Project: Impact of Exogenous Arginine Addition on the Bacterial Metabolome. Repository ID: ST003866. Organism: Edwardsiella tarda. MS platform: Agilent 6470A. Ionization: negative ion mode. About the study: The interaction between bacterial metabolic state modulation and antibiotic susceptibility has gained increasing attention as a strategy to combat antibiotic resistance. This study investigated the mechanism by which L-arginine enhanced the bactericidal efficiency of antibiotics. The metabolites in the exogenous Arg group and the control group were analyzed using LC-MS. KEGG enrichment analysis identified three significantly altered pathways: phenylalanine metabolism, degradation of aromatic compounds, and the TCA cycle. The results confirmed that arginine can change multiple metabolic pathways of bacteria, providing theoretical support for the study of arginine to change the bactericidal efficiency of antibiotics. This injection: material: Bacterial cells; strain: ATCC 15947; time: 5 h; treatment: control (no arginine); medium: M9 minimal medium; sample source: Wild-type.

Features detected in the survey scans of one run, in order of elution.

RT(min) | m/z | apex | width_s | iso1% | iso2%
0.10 | 204.9434 | 1.1e6 | 14 | - | -
0.10 | 204.9664 | 8.6e5 | 15 | - | -
0.11 | 105.0181 | 9.4e5 | 15 | - | -
0.16 | 235.0454 | 9.5e5 | 21 | - | -
0.18 | 306.8839 | 1.3e6 | 8 | - | -
0.18 | 513.8068 | 7.7e5 | 7 | - | -
0.19 | 351.8818 | 6.3e6 | 7 | - | -
0.19 | 395.7799 | 5.4e6 | 7 | - | -
0.19 | 250.8580 | 5.2e6 | 9 | - | -
0.19 | 293.8765 | 4.8e6 | 7 | - | -
0.19 | 278.8529 | 4.8e6 | 8 | - | -
0.19 | 424.7829 | 3.8e6 | 7 | - | -
0.19 | 468.8094 | 2.8e6 | 7 | - | -
0.19 | 279.8609 | 2.6e6 | 9 | - | -
0.19 | 324.8581 | 2.4e6 | 8 | - | -
0.19 | 439.8058 | 2.2e6 | 7 | 21 | -
0.19 | 441.7860 | 1.5e6 | 7 | - | -
0.19 | 366.9050 | 1.4e6 | 8 | - | -
0.19 | 310.8791 | 1.4e6 | 11 | - | -
0.19 | 469.7803 | 1.3e6 | 7 | - | -
0.19 | 367.7852 | 1.1e6 | 7 | - | -
0.19 | 393.7849 | 1.1e6 | 7 | - | -
0.19 | 512.7068 | 9.9e5 | 7 | - | -
0.19 | 422.7878 | 8.2e5 | 7 | - | -
0.19 | 277.8816 | 8.1e5 | 10 | - | -
0.19 | 249.9413 | 7.3e5 | 7 | - | -
0.19 | 308.8993 | 7.3e5 | 9 | - | -
0.19 | 248.8625 | 7.3e5 | 6 | - | -
0.20 | 264.8738 | 9.7e5 | 8 | - | -
0.20 | 349.8874 | 9.4e5 | 9 | - | -
0.20 | 106.9424 | 9.0e5 | 10 | - | -
0.20 | 337.9025 | 9.0e5 | 7 | - | -
0.22 | 295.0666 | 8.8e5 | 18 | - | -
0.23 | 267.0719 | 1.2e6 | 19 | - | -
0.24 | 265.0563 | 2.4e6 | 19 | - | -
0.24 | 263.8884 | 1.6e6 | 8 | - | -
0.25 | 161.9472 | 2.1e6 | 5 | - | -
0.25 | 350.8578 | 1.0e6 | 7 | - | -
0.25 | 413.7909 | 8.2e5 | 7 | - | -
0.25 | 469.1558 | 7.6e5 | 17 | - | -
0.25 | 208.9341 | 7.3e5 | 7 | - | -
0.34 | 185.0446 | 4.1e6 | 18 | - | -
0.34 | 177.0394 | 9.8e5 | 32 | - | -
0.35 | 146.0235 | 6.9e5 | 16 | - | -
0.37 | 142.0260 | 5.9e6 | 17 | 5 | -
0.37 | 169.0132 | 2.9e6 | 18 | 8 | -
0.37 | 186.0523 | 1.1e6 | 16 | - | -
0.37 | 199.0239 | 8.6e5 | 31 | - | -
0.38 | 114.0184 | 6.5e6 | 30 | 5 | -
0.38 | 187.0238 | 3.2e6 | 18 | - | -
0.38 | 156.0416 | 1.8e6 | 16 | - | -
0.38 | 175.0236 | 1.4e6 | 17 | - | -
0.38 | 129.0907 | 1.3e6 | 16 | - | -
0.38 | 154.0259 | 1.1e6 | 16 | - | -
0.38 | 238.0688 | 9.6e5 | 16 | - | -
0.39 | 172.0366 | 1.4e6 | 16 | - | -
0.39 | 130.0214 | 8.2e5 | 17 | - | -
0.40 | 108.0204 | 2.0e6 | 17 | - | -
0.40 | 124.9867 | 7.1e5 | 16 | - | -
0.41 | 145.0493 | 2.9e6 | 18 | - | -
0.41 | 142.9973 | 1.1e6 | 16 | - | -
0.41 | 158.0208 | 1.1e6 | 18 | - | -
0.41 | 147.0287 | 8.7e5 | 31 | - | -
0.41 | 217.0346 | 8.0e5 | 32 | - | -
0.42 | 112.9868 | 5.1e6 | 16 | - | -
0.42 | 128.0341 | 4.9e6 | 18 | - | -
0.42 | 116.0102 | 3.9e6 | 17 | - | -
0.42 | 115.0024 | 3.8e6 | 17 | - | -
0.42 | 112.0153 | 3.3e6 | 17 | - | -
0.42 | 125.9946 | 2.8e6 | 11 | - | -
0.42 | 117.0180 | 2.8e6 | 18 | - | -
0.42 | 145.0129 | 2.3e6 | 16 | - | -
0.42 | 255.2324 | 1.2e6 | 16 | 18 | -
0.42 | 156.0052 | 1.1e6 | 16 | - | -
0.42 | 185.0081 | 1.1e6 | 16 | - | -
0.42 | 128.0102 | 1.1e6 | 16 | - | -
0.42 | 115.0750 | 1.1e6 | 16 | - | -
0.42 | 127.0751 | 9.8e5 | 16 | - | -
0.42 | 114.0546 | 6.9e5 | 16 | - | -
0.42 | 220.1461 | 2.1e6 | 18 | 16 | -
0.42 | 130.0257 | 1.2e6 | 16 | - | -
0.42 | 144.0051 | 1.1e6 | 16 | - | -
0.44 | 124.0153 | 1.9e6 | 16 | 8 | -
0.44 | 109.9996 | 7.8e5 | 16 | - | -
0.45 | 126.0547 | 7.4e5 | 16 | - | -
0.45 | 112.0391 | 1.5e6 | 16 | - | -
0.45 | 173.0080 | 9.5e5 | 18 | - | -
0.46 | 154.9974 | 1.5e6 | 16 | - | -
0.46 | 112.0027 | 8.0e5 | 28 | - | -
0.49 | 125.9946 | 2.6e6 | 5 | - | -
0.51 | 145.9617 | 8.6e5 | 12 | - | -
0.53 | 103.0387 | 1.1e6 | 17 | - | -
0.56 | 207.9179 | 5.7e6 | 3 | - | -
0.56 | 353.8474 | 4.1e6 | 1 | - | -
0.56 | 410.8038 | 3.7e6 | 1 | - | -
0.56 | 435.2509 | 3.1e6 | 1 | - | -
0.56 | 333.8577 | 3.1e6 | 1 | - | -
0.56 | 325.8530 | 3.0e6 | 1 | - | -
0.56 | 470.8251 | 2.0e6 | 1 | - | -
0.56 | 338.8732 | 1.5e6 | 1 | - | -
